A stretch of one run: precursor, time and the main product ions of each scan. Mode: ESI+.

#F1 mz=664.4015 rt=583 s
ProductMz    Abundance
=========================
265.2847     47
283.2555     239
283.2716     68
309.2621     58
309.2822     134
309.3034     59
310.2809     84
338.3524     46
439.1968     168
439.2128     110
440.2121     67
492.3351     49
495.2639     1000
495.2899     95
495.4008     47
496.2530     147
496.2781     271
551.3188     160
551.3498     166
551.3704     52
552.3455     106
553.3521     106

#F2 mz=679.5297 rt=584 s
ProductMz    Abundance
=========================
241.1469     252
283.2637     189
309.2818     414
333.2695     189
349.2376     180
392.3420     180
393.1995     189
405.3106     243
422.1760     216
479.3422     180
485.3240     279
491.3730     180
495.2578     297
495.2885     1000
509.3553     234
511.3396     189
533.2738     766
600.0715     216
607.3730     225
642.5828     207
642.5994     198
666.6906     324

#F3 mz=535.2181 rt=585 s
ProductMz    Abundance
=========================
278.2759     692
293.0895     667
308.2031     743
321.2898     590
324.1557     564
372.0866     590
380.8255     897
435.2466     795
447.2474     949
461.2421     615
461.2670     795
462.2689     615
476.8266     564
476.9454     641
484.0979     718
507.2577     590
507.2737     615
508.2476     1000
518.4772     795
519.2125     590
520.2552     667
524.4841     641

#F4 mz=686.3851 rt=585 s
ProductMz    Abundance
=========================
196.1136     1000
341.0161     321
342.0127     272
385.2185     247
388.2085     346
431.3503     392
433.2852     284
446.7817     259
449.3137     346
451.3869     383
458.2975     259
462.3964     321
483.2873     259
484.3011     259
499.3285     284
536.2177     284
541.3867     272
557.4019     432
577.1503     370
600.5130     334
646.4277     296
666.6965     334

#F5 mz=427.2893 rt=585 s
ProductMz    Abundance
=========================
309.2684     245
311.2965     1000
321.2303     124
427.2939     162

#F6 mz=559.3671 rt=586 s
ProductMz    Abundance
=========================
189.1172     318
199.0421     397
201.0877     381
265.1502     333
269.2473     318
271.1682     381
314.7802     349
376.3520     302
391.2778     318
397.8539     524
405.3058     397
411.3126     302
411.3238     486
433.2826     381
437.2867     429
447.3089     1000
449.6628     682
467.2060     302
467.4005     302
500.1788     318
512.4524     1000
527.3381     460

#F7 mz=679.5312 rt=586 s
ProductMz    Abundance
=========================
189.0202     209
252.0914     257
261.0719     228
424.1904     428
439.2109     238
456.2391     219
495.2672     285
496.2977     266
503.8419     247
506.3136     276
551.3399     266
564.3373     257
573.4685     209
589.4886     228
590.4491     228
609.3983     219
620.5267     209
643.5847     228
643.6536     228
665.0676     304
666.4318     390
679.5298     1000

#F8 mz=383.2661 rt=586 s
ProductMz    Abundance
=========================
150.1333     865
167.0348     568
173.1195     811
229.1912     486
268.2811     595
269.0737     486
271.1163     730
273.2173     568
285.1326     568
286.1334     892
301.0735     568
307.2089     568
343.0221     486
343.1421     1000
372.6557     540

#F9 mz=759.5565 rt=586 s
ProductMz    Abundance
=========================
166.0912     245
181.0875     195
210.0631     140
224.1012     135
342.2079     130
379.9595     115
461.3134     145
462.9434     195
475.3480     320
494.3254     125
498.2582     535
503.3720     1000
536.9758     155
551.5050     275
552.3259     230
575.4752     205
587.5273     320
601.0432     125
607.4111     140
629.5417     215
630.7568     130
676.5287     170

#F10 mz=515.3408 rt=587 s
ProductMz    Abundance
=========================
172.1221     889
221.1071     370
244.0373     1000
246.0444     334
265.1762     370
302.1339     722
315.1069     407
320.0742     574
330.2085     352
361.2434     537
373.2041     352
392.1378     556
441.3135     352
455.2166     519
455.2839     463
473.3102     370
477.4306     370
485.3534     334
515.3403     482

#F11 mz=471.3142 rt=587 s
ProductMz    Abundance
=========================
151.1040     413
173.1173     391
225.0709     391
295.0158     435
311.2948     478
338.2273     522
351.1214     522
355.2552     1000
372.3722     391
385.2712     544
397.2938     435
399.2944     391
430.2890     413

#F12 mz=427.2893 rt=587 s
ProductMz    Abundance
=========================
207.1634     177
240.2332     209
294.8142     177
307.2670     177
308.0508     153
309.2641     145
309.2750     169
311.2845     233
311.3009     1000
312.2919     169
353.1303     161
370.2322     161
385.1901     177
390.3435     193
390.3574     379

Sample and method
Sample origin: Zostera marina
Material: leaf
Method: UPLC-QTOF DDA MS/MS, 1 uL injection
Extract: leaf surface, C18 solid-phase adsorption, methanol elution
Dataset: Zostera 171106 CDWpeak 150-1200mz
Accession: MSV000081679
